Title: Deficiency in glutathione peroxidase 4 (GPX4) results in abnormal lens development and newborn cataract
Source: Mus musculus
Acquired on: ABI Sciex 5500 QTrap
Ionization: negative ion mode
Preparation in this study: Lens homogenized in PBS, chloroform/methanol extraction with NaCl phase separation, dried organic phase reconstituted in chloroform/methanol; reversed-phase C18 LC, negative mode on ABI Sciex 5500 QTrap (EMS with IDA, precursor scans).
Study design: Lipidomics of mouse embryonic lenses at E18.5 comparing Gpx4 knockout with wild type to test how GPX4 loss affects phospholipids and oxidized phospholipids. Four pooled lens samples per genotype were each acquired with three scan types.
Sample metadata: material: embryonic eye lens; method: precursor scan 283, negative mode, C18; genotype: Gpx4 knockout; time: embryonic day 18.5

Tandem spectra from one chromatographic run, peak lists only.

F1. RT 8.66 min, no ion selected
401.18:1000 / 406.71:300 / 456.88:600 / 642.64:500

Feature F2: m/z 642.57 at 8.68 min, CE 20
330.99:436 / 351.05:530 / 406.99:632 / 408.92:342 / 414.94:359 / 418.92:513 / 423.02:410 / 430.95:342 / 438.96:803 / 450.90:367 / 458.95:786 / 478.91:581 / 502.87:393 / 518.91:350 / 522.88:393 / 602.92:701 / 622.88:649 / 642.89:1000

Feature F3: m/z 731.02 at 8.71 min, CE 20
346.99:328 / 390.95:276 / 418.96:352 / 440.94:266 / 442.98:259 / 506.96:307 / 524.92:307 / 526.95:444 / 546.90:263 / 566.95:304 / 590.90:321 / 610.92:304 / 630.91:447 / 650.93:307 / 670.90:389 / 690.85:334 / 710.86:389 / 730.89:1000

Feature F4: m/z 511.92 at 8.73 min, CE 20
299.10:103 / 307.96:146 / 310.11:103 / 317.98:103 / 324.01:120 / 328.03:112 / 339.17:446 / 339.98:167 / 347.97:120 / 366.95:116 / 383.95:142 / 388.01:99 / 427.97:172 / 431.99:99 / 443.83:142 / 451.95:279 / 491.92:210 / 511.94:1000

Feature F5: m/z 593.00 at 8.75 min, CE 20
299.00:242 / 341.00:169 / 368.98:382 / 386.96:173 / 388.98:356 / 404.96:185 / 408.98:368 / 424.96:173 / 428.95:418 / 432.93:207 / 440.89:264 / 448.93:207 / 492.94:283 / 512.93:354 / 532.91:516 / 552.92:335 / 572.93:335 / 592.93:1000

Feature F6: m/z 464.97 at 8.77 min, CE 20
301.05:381 / 305.04:94 / 320.99:360 / 329.06:115 / 336.95:171 / 338.98:168 / 340.99:273 / 344.97:84 / 360.90:143 / 364.95:178 / 384.97:490 / 400.98:112 / 404.96:311 / 416.92:105 / 424.92:178 / 444.95:248 / 464.97:1000 / 465.32:336

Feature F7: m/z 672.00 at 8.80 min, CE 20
139.06:244 / 284.25:1000 / 315.09:154 / 330.95:90 / 335.09:111 / 354.98:191 / 374.93:129 / 417.96:111 / 427.90:147 / 447.93:175 / 487.95:228 / 505.95:90 / 551.91:97 / 591.91:141 / 611.92:147 / 631.92:97 / 651.96:233 / 671.97:479

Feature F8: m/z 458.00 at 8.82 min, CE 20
181.00:88 / 221.10:92 / 276.20:81 / 281.97:108 / 305.96:78 / 309.95:125 / 318.08:173 / 334.02:122 / 354.01:102 / 358.01:217 / 369.99:98 / 374.03:85 / 377.95:230 / 397.93:322 / 409.95:125 / 418.00:227 / 437.95:610 / 457.95:1000

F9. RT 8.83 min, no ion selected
402.36:250 / 406.20:200 / 412.00:200 / 445.57:1000 / 524.75:750 / 533.40:300 / 561.27:900 / 642.60:350 / 672.00:900 / 801.00:200 / 868.00:200

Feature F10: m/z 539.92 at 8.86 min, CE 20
316.03:122 / 325.20:143 / 335.94:147 / 375.92:147 / 380.06:94 / 395.98:150 / 399.96:136 / 403.98:224 / 414.04:98 / 415.96:248 / 436.16:112 / 439.85:227 / 459.94:171 / 479.91:287 / 494.26:192 / 519.88:336 / 521.89:119 / 539.95:1000

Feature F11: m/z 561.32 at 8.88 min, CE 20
317.01:219 / 336.97:415 / 356.98:369 / 376.98:523 / 392.94:278 / 394.91:199 / 396.95:221 / 416.94:216 / 420.95:199 / 434.94:197 / 436.93:273 / 440.91:219 / 480.92:287 / 500.93:327 / 520.96:273 / 540.89:292 / 560.94:1000 / 561.40:216

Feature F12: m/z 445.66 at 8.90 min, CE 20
360.17:155 / 361.13:1000 / 362.15:370 / 429.15:753 / 429.78:22 / 430.15:253

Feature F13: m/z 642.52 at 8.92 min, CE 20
305.04:670 / 343.00:863 / 363.01:772 / 365.01:602 / 370.97:397 / 428.85:443 / 438.88:636 / 459.00:863 / 460.87:432 / 476.95:397 / 478.94:647 / 482.86:397 / 502.93:420 / 522.80:409 / 578.84:557 / 582.91:840 / 602.89:579 / 622.88:1000

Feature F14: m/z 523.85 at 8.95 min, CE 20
205.02:255 / 247.01:192 / 286.99:188 / 316.01:170 / 346.10:214 / 359.98:277 / 379.96:218 / 383.94:347 / 397.99:236 / 413.89:196 / 423.91:214 / 443.90:159 / 455.87:210 / 463.96:521 / 476.10:155 / 483.91:362 / 503.90:447 / 523.91:1000

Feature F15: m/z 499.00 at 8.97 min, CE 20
307.02:165 / 315.01:462 / 330.98:178 / 335.06:254 / 350.98:173 / 354.97:505 / 359.00:162 / 372.94:249 / 374.98:227 / 390.96:173 / 394.96:214 / 398.92:349 / 414.90:187 / 418.91:346 / 438.93:481 / 458.92:562 / 478.91:586 / 498.92:1000

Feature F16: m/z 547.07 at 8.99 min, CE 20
302.97:179 / 304.95:157 / 323.02:272 / 324.97:159 / 335.01:189 / 340.99:163 / 343.01:340 / 362.99:497 / 380.99:157 / 382.97:417 / 402.95:254 / 426.95:197 / 442.91:223 / 466.93:298 / 486.94:423 / 506.94:260 / 526.96:340 / 546.92:1000

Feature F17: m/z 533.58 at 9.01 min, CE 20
312.27:1000 / 312.84:43 / 326.16:39 / 329.94:28 / 345.00:34 / 358.01:32 / 369.98:38 / 378.95:56 / 389.98:90 / 433.95:28 / 453.94:79 / 469.42:68 / 475.91:30 / 487.40:43 / 493.88:32 / 513.92:43 / 533.30:104 / 533.96:175

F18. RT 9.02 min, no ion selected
421.29:857 / 437.50:143 / 463.89:500 / 535.15:714 / 567.89:1000 / 667.25:571 / 785.20:571 / 958.36:357

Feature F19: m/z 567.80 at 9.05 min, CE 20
133.05:163 / 283.24:1000 / 283.69:116 / 298.01:130 / 330.04:150 / 363.96:159 / 384.00:123 / 403.93:312 / 421.98:130 / 427.95:130 / 461.99:226 / 467.90:179 / 487.93:236 / 507.92:272 / 527.96:123 / 547.96:239 / 567.40:223 / 567.92:641

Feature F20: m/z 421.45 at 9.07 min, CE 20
245.00:35 / 283.25:388 / 298.00:21 / 300.98:40 / 309.90:35 / 317.02:29 / 320.99:22 / 334.12:33 / 336.98:22 / 340.97:75 / 353.13:35 / 361.00:43 / 372.90:23 / 375.80:26 / 381.93:53 / 400.99:57 / 401.89:35 / 421.26:1000

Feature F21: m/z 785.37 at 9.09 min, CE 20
316.89:514 / 336.95:514 / 409.05:514 / 430.91:829 / 432.98:771 / 441.04:743 / 463.16:800 / 466.08:686 / 491.01:571 / 513.12:571 / 520.93:543 / 560.95:543 / 570.89:657 / 580.89:943 / 600.86:971 / 620.92:1000 / 744.82:914 / 785.30:771

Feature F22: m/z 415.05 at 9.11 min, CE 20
113.15:74 / 269.05:72 / 270.98:121 / 288.95:59 / 290.93:70 / 306.96:151 / 314.99:150 / 319.00:64 / 327.02:112 / 328.98:95 / 330.99:83 / 334.96:214 / 347.00:127 / 354.97:299 / 375.00:212 / 394.93:394 / 396.94:68 / 414.94:1000

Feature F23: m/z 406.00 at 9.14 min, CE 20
139.04:261 / 171.05:57 / 232.98:57 / 261.99:68 / 281.96:99 / 284.26:1000 / 284.70:57 / 302.02:67 / 305.99:92 / 318.01:191 / 319.92:61 / 326.03:113 / 345.99:158 / 360.00:105 / 365.97:203 / 385.99:230 / 388.24:85 / 405.95:680

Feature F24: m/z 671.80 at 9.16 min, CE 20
172.11:338 / 214.10:547 / 284.33:273 / 305.08:273 / 335.10:194 / 379.11:201 / 407.97:209 / 415.89:194 / 491.84:245 / 495.89:201 / 511.86:166 / 523.92:324 / 545.92:187 / 571.96:166 / 611.99:201 / 631.90:417 / 651.92:288 / 671.94:1000

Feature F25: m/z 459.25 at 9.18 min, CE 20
298.99:102 / 302.96:88 / 307.00:105 / 315.01:211 / 318.98:112 / 328.97:84 / 330.93:89 / 335.00:183 / 350.96:130 / 355.01:165 / 358.98:245 / 374.96:167 / 378.93:234 / 398.96:383 / 418.93:303 / 438.91:312 / 458.92:523 / 459.25:1000

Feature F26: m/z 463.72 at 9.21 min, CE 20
187.02:733 / 206.96:156 / 209.03:222 / 226.98:148 / 283.30:1000 / 283.58:156 / 284.26:178 / 320.04:222 / 343.99:407 / 350.92:178 / 363.92:385 / 377.74:252 / 383.98:230 / 403.95:385 / 423.93:370 / 443.86:156 / 463.91:963 / 464.12:178

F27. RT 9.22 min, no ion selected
407.05:967 / 413.75:267 / 420.75:533 / 477.00:800 / 489.50:67 / 512.89:1000 / 535.67:633 / 541.00:467 / 559.50:233 / 567.86:533 / 663.40:200 / 689.00:700 / 851.29:200 / 973.00:600

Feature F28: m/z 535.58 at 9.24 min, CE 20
197.22:35 / 225.13:42 / 283.28:155 / 297.17:23 / 312.29:353 / 313.28:1000 / 314.31:34 / 347.35:31 / 361.24:27 / 371.89:64 / 391.98:30 / 409.96:26 / 411.98:33 / 431.98:25 / 475.92:30 / 515.93:51 / 535.40:52 / 535.93:84

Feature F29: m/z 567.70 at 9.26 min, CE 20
133.09:151 / 283.26:1000 / 317.27:51 / 330.91:22 / 331.19:27 / 340.10:27 / 345.95:20 / 349.24:29 / 350.20:22 / 383.15:21 / 462.10:24 / 487.97:27 / 507.94:31 / 527.95:20 / 547.93:30 / 567.46:97 / 567.96:115

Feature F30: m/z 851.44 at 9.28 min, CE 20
131.01:927 / 283.26:1000 / 284.21:219 / 332.95:256 / 360.99:244 / 445.31:281 / 460.94:342 / 476.94:268 / 526.86:256 / 544.86:317 / 562.89:354 / 564.92:244 / 571.10:256 / 573.05:256 / 578.90:293 / 586.91:342 / 710.89:268 / 750.90:256

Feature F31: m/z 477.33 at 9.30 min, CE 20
303.05:15 / 313.00:34 / 332.98:13 / 337.06:18 / 353.01:34 / 356.95:16 / 373.11:10 / 376.94:22 / 387.20:9 / 388.93:17 / 393.00:15 / 396.99:40 / 413.14:9 / 416.93:32 / 431.10:14 / 436.94:48 / 456.97:47 / 477.24:1000

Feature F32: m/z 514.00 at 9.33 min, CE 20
217.00:127 / 237.00:367 / 310.04:122 / 326.05:106 / 329.97:182 / 349.96:116 / 365.99:108 / 369.99:181 / 373.96:110 / 385.98:94 / 389.99:163 / 409.99:98 / 413.95:161 / 433.94:177 / 453.93:301 / 473.95:230 / 493.97:256 / 513.96:1000

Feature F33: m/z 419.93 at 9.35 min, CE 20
139.12:93 / 172.12:170 / 201.10:135 / 236.10:177 / 296.48:96 / 299.97:93 / 320.00:312 / 332.00:96 / 334.00:206 / 335.95:141 / 339.99:309 / 357.97:106 / 359.99:701 / 377.98:222 / 379.95:277 / 399.95:360 / 419.96:1000 / 420.22:437

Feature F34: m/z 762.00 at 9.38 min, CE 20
308.17:403 / 385.83:333 / 477.90:375 / 517.94:292 / 537.89:292 / 557.92:375 / 561.51:875 / 563.54:1000 / 575.89:361 / 577.92:361 / 579.90:722 / 620.33:333 / 641.90:333 / 662.01:681 / 721.88:361 / 741.86:639 / 761.90:833 / 762.36:556

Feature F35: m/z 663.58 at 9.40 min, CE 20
283.30:332 / 335.08:155 / 361.08:171 / 367.05:492 / 367.83:187 / 401.89:203 / 411.02:171 / 453.88:230 / 479.96:257 / 489.25:241 / 503.13:973 / 543.05:208 / 561.12:615 / 583.90:225 / 623.92:289 / 643.90:257 / 663.39:1000 / 663.91:251

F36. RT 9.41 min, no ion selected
413.80:183 / 419.13:239 / 435.00:70 / 442.00:148 / 463.45:465 / 474.95:310 / 535.55:901 / 567.69:1000 / 597.00:63 / 655.91:155 / 690.07:246 / 710.33:253 / 763.50:204 / 930.80:56 / 939.29:42 / 958.83:824 / 973.81:113

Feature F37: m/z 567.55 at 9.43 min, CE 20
133.08:1000 / 133.51:31 / 150.06:60 / 180.09:50 / 208.98:31 / 283.28:841 / 283.85:78 / 297.33:31 / 299.01:29 / 317.22:212 / 321.22:191 / 331.18:63 / 349.18:194 / 350.18:252 / 351.07:68 / 521.49:33 / 567.31:173 / 567.59:61

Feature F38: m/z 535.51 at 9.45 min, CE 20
136.16:21 / 225.18:85 / 283.25:167 / 283.65:40 / 312.33:182 / 313.30:1000 / 411.24:40

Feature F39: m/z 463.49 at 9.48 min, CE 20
163.06:47 / 283.24:1000 / 283.85:90 / 300.08:52 / 307.93:57 / 318.96:97 / 319.95:49 / 340.19:45 / 344.10:78 / 356.99:52 / 382.99:50 / 402.90:104 / 403.92:133 / 417.15:43 / 422.98:61 / 423.94:140 / 442.96:57 / 463.25:310

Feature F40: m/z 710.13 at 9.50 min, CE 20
369.00:486 / 389.22:357 / 390.90:428 / 401.99:857 / 450.75:343 / 462.05:343 / 491.00:300 / 495.92:300 / 503.19:300 / 505.92:357 / 521.90:386 / 525.97:700 / 565.90:300 / 629.91:600 / 649.86:329 / 669.91:400 / 689.97:1000 / 709.86:729

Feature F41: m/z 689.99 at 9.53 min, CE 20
119.02:49 / 300.16:55 / 312.30:1000 / 313.00:49 / 372.92:57 / 409.87:66 / 421.92:68 / 425.96:113 / 464.10:44 / 465.91:48 / 493.95:44 / 525.91:46 / 589.86:47 / 609.91:53 / 629.92:105 / 649.89:54 / 669.91:59 / 689.96:184

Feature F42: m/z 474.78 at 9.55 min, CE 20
199.10:80 / 214.18:108 / 310.99:105 / 327.04:87 / 330.99:134 / 346.96:108 / 350.96:88 / 354.96:126 / 366.94:107 / 370.95:83 / 374.97:162 / 390.96:92 / 394.95:237 / 410.99:111 / 414.95:432 / 434.91:277 / 454.91:302 / 474.95:1000

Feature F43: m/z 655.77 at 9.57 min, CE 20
119.03:32 / 312.32:363 / 313.29:1000 / 314.27:412 / 315.04:38 / 335.88:30 / 337.04:30 / 347.24:38 / 395.24:42 / 422.05:59 / 436.09:42 / 437.20:100 / 446.94:29 / 449.16:74 / 556.05:27 / 575.94:36 / 635.94:76 / 655.91:71

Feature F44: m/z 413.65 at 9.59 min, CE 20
159.02:73 / 177.15:80 / 184.06:120 / 206.25:76 / 248.03:102 / 310.01:146 / 314.04:124 / 326.00:87 / 329.96:138 / 332.96:73 / 333.95:109 / 345.90:138 / 349.99:95 / 354.01:480 / 367.65:98 / 373.95:455 / 393.99:247 / 413.92:1000

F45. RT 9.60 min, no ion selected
463.80:444 / 489.40:667 / 596.00:1000 / 612.00:1000

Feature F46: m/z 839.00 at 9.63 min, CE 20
297.15:575 / 403.02:511 / 426.99:851 / 434.90:532 / 442.94:1000 / 515.04:702 / 532.90:511 / 567.00:596 / 574.87:681 / 594.85:830 / 598.84:532 / 613.07:617 / 635.00:787 / 654.89:830 / 778.84:596 / 798.87:660 / 818.80:617 / 838.81:596

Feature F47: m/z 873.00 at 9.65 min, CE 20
312.28:1000 / 322.88:131 / 324.94:278 / 361.06:131 / 383.02:162 / 388.88:126 / 407.04:111 / 448.94:136 / 512.85:237 / 598.85:222 / 608.87:106 / 624.93:172 / 648.84:121 / 650.87:116 / 666.85:136 / 668.84:131 / 712.87:121 / 872.90:308

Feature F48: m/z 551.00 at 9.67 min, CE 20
301.04:190 / 318.98:153 / 326.93:209 / 346.98:437 / 366.95:485 / 386.99:179 / 406.98:388 / 426.90:157 / 430.93:302 / 442.94:157 / 446.92:160 / 450.86:250 / 470.89:168 / 490.97:340 / 505.15:175 / 510.95:164 / 530.91:474 / 550.92:1000

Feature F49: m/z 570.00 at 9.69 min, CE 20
344.00:229 / 361.94:193 / 369.94:217 / 378.04:265 / 385.95:205 / 397.01:157 / 425.95:349 / 430.01:187 / 445.95:175 / 450.15:259 / 469.90:163 / 489.92:229 / 509.92:325 / 529.95:277 / 549.90:458 / 551.91:181 / 569.96:1000 / 570.36:235

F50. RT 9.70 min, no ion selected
463.12:333 / 599.75:444 / 737.75:444 / 819.00:1000

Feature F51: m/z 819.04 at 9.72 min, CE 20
327.13:448 / 420.95:403 / 461.06:373 / 478.90:597 / 534.99:552 / 538.99:702 / 555.00:582 / 564.86:567 / 594.87:672 / 634.96:388 / 638.90:448 / 694.85:522 / 696.80:448 / 718.82:642 / 738.83:582 / 798.92:463 / 818.89:1000 / 819.39:537

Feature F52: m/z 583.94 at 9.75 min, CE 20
244.90:161 / 307.09:208 / 330.02:196 / 359.95:452 / 375.98:303 / 380.01:310 / 400.01:190 / 410.26:327 / 411.26:393 / 419.95:375 / 439.99:411 / 463.95:250 / 483.90:303 / 503.96:476 / 523.91:643 / 543.89:310 / 563.91:399 / 583.95:1000

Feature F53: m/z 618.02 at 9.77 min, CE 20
301.02:252 / 337.96:136 / 346.01:121 / 353.95:121 / 373.91:126 / 412.99:167 / 414.18:268 / 418.00:167 / 447.95:167 / 451.93:227 / 454.09:121 / 456.00:167 / 477.95:151 / 537.91:298 / 558.00:348 / 577.90:308 / 597.89:278 / 617.94:1000

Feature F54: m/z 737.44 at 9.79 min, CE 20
307.00:224 / 334.95:245 / 335.28:316 / 336.32:1000 / 339.02:347 / 340.97:214 / 370.94:306 / 382.95:214 / 448.99:286 / 450.07:214 / 468.91:224 / 492.87:316 / 512.96:398 / 516.94:245 / 536.80:204 / 596.89:255 / 610.03:337 / 617.94:265

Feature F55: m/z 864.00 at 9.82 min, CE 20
105.05:344 / 147.04:410 / 169.02:312 / 312.35:1000 / 359.96:328 / 381.07:394 / 387.02:295 / 428.05:295 / 476.00:295 / 483.95:394 / 507.89:344 / 518.88:394 / 528.82:361 / 589.95:443 / 683.86:459 / 743.91:344 / 843.86:492 / 863.91:803

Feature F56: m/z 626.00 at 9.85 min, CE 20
328.01:231 / 348.97:192 / 354.02:161 / 360.98:158 / 371.97:192 / 381.95:176 / 401.96:258 / 421.94:261 / 441.91:173 / 461.97:228 / 505.94:222 / 517.97:158 / 525.92:273 / 545.89:222 / 565.89:258 / 585.89:273 / 605.92:395 / 625.94:1000

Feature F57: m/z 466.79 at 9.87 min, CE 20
301.07:107 / 303.04:231 / 315.02:129 / 319.00:147 / 322.99:512 / 339.04:172 / 340.98:126 / 342.99:265 / 346.95:217 / 361.06:131 / 366.95:236 / 378.95:188 / 386.99:281 / 402.90:123 / 406.96:405 / 426.94:341 / 446.95:402 / 466.94:1000

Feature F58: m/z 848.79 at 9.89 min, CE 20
346.99:333 / 348.94:333 / 374.98:311 / 418.95:355 / 450.97:533 / 528.99:422 / 558.87:344 / 584.92:444 / 604.89:278 / 622.88:533 / 624.90:422 / 644.88:333 / 664.93:511 / 708.86:311 / 748.95:600 / 788.90:533 / 828.89:467 / 848.87:1000

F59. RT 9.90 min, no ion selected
410.00:400 / 452.00:800 / 498.00:400 / 736.11:700 / 833.57:1000

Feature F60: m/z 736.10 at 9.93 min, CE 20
269.29:287 / 281.28:478 / 282.29:228 / 303.20:515 / 326.30:243 / 374.99:198 / 392.12:287 / 445.94:257 / 465.95:375 / 471.95:279 / 571.86:206 / 591.91:206 / 611.86:279 / 615.91:309 / 655.88:448 / 715.86:257 / 717.95:309 / 735.97:1000

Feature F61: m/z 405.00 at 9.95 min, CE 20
172.14:99 / 186.16:290 / 260.97:187 / 274.96:97 / 281.02:266 / 301.03:145 / 305.03:127 / 317.01:330 / 318.98:105 / 319.15:83 / 320.99:89 / 325.04:284 / 340.98:91 / 344.97:262 / 364.96:239 / 384.96:429 / 404.97:1000 / 405.39:99

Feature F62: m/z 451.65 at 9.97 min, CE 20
300.09:92 / 307.16:130 / 307.99:394 / 312.01:96 / 323.96:120 / 348.00:149 / 351.97:180 / 367.98:115 / 371.97:193 / 387.21:138 / 387.93:101 / 391.95:258 / 395.28:235 / 405.27:516 / 411.92:321 / 431.93:279 / 451.28:904 / 451.93:1000

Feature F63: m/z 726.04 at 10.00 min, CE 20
441.89:313 / 453.02:293 / 461.93:278 / 479.93:278 / 492.01:308 / 501.98:374 / 523.91:273 / 541.98:520 / 559.90:247 / 561.91:455 / 585.95:359 / 605.91:354 / 625.90:303 / 645.96:323 / 665.90:409 / 685.92:354 / 705.91:616 / 725.95:1000

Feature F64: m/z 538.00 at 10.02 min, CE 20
281.05:290 / 322.00:307 / 334.01:333 / 353.94:816 / 369.96:237 / 373.97:816 / 392.02:307 / 393.97:290 / 405.98:281 / 413.96:298 / 417.93:377 / 431.90:290 / 437.98:447 / 458.04:588 / 478.00:772 / 497.92:421 / 517.97:754 / 537.91:1000

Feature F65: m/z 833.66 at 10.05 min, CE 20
281.30:160 / 330.16:214 / 355.16:336 / 362.90:160 / 403.98:153 / 457.00:153 / 478.06:206 / 496.94:153 / 619.91:168 / 623.95:160 / 649.91:359 / 653.89:153 / 709.94:229 / 753.80:191 / 813.86:168 / 815.94:183 / 833.28:1000 / 833.84:313

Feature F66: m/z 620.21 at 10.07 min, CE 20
320.95:224 / 322.35:224 / 323.00:358 / 343.12:306 / 344.05:291 / 350.25:1000 / 363.01:239 / 363.97:328 / 415.99:306 / 431.97:433 / 436.01:306 / 460.04:746 / 479.87:291 / 491.95:239 / 539.90:284 / 599.90:567 / 619.93:560 / 620.16:336

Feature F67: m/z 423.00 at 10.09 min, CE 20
214.15:84 / 219.02:81 / 278.94:79 / 298.96:320 / 299.13:219 / 314.94:81 / 315.34:130 / 316.95:157 / 319.04:306 / 322.96:252 / 335.04:73 / 338.94:79 / 342.96:239 / 359.01:60 / 362.94:276 / 382.96:325 / 402.94:344 / 422.98:1000

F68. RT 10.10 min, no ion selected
465.40:461 / 478.50:1000 / 521.00:923 / 655.50:923 / 674.40:461 / 834.82:769

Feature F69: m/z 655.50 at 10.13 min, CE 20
119.02:59 / 139.05:71 / 139.35:21 / 282.31:47 / 283.26:53 / 312.30:397 / 313.30:1000 / 347.09:26 / 362.98:25 / 394.97:28 / 449.07:22 / 487.11:22 / 511.89:28 / 534.97:30 / 635.11:28 / 655.23:32

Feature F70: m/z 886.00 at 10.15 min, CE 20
153.00:27 / 297.21:42 / 298.11:23 / 301.17:40 / 303.25:199 / 304.27:97 / 315.00:38 / 315.19:34 / 419.20:271 / 420.20:180 / 581.22:114 / 582.28:84 / 599.19:36 / 600.18:22 / 601.20:28 / 602.15:33 / 885.96:22 / 886.38:1000

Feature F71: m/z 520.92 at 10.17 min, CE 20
313.04:124 / 316.99:147 / 328.94:138 / 339.00:106 / 346.94:102 / 355.03:130 / 356.96:311 / 374.96:127 / 376.94:193 / 396.92:140 / 400.93:137 / 416.92:141 / 420.94:302 / 440.96:258 / 460.92:410 / 480.92:448 / 500.96:343 / 520.94:1000

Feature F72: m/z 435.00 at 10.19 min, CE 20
121.11:39 / 139.04:129 / 139.29:35 / 289.15:22 / 306.95:38 / 311.00:41 / 312.29:243 / 313.30:1000 / 313.73:28 / 313.93:31 / 334.97:70 / 354.94:21 / 374.92:69 / 395.10:35 / 435.10:146

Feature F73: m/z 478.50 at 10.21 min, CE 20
307.02:350 / 314.97:395 / 316.96:422 / 330.99:444 / 335.03:1000 / 339.08:287 / 350.98:368 / 352.96:435 / 354.95:610 / 358.96:327 / 374.91:628 / 378.95:628 / 394.92:332 / 398.92:740 / 414.92:305 / 418.92:879 / 438.91:762 / 458.94:681

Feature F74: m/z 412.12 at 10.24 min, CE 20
155.06:118 / 172.15:108 / 175.01:165 / 195.12:228 / 239.08:68 / 248.08:65 / 304.00:76 / 307.99:68 / 312.00:247 / 324.00:124 / 327.99:102 / 332.04:204 / 351.98:246 / 371.99:255 / 383.96:72 / 391.98:365 / 411.94:1000 / 412.28:284
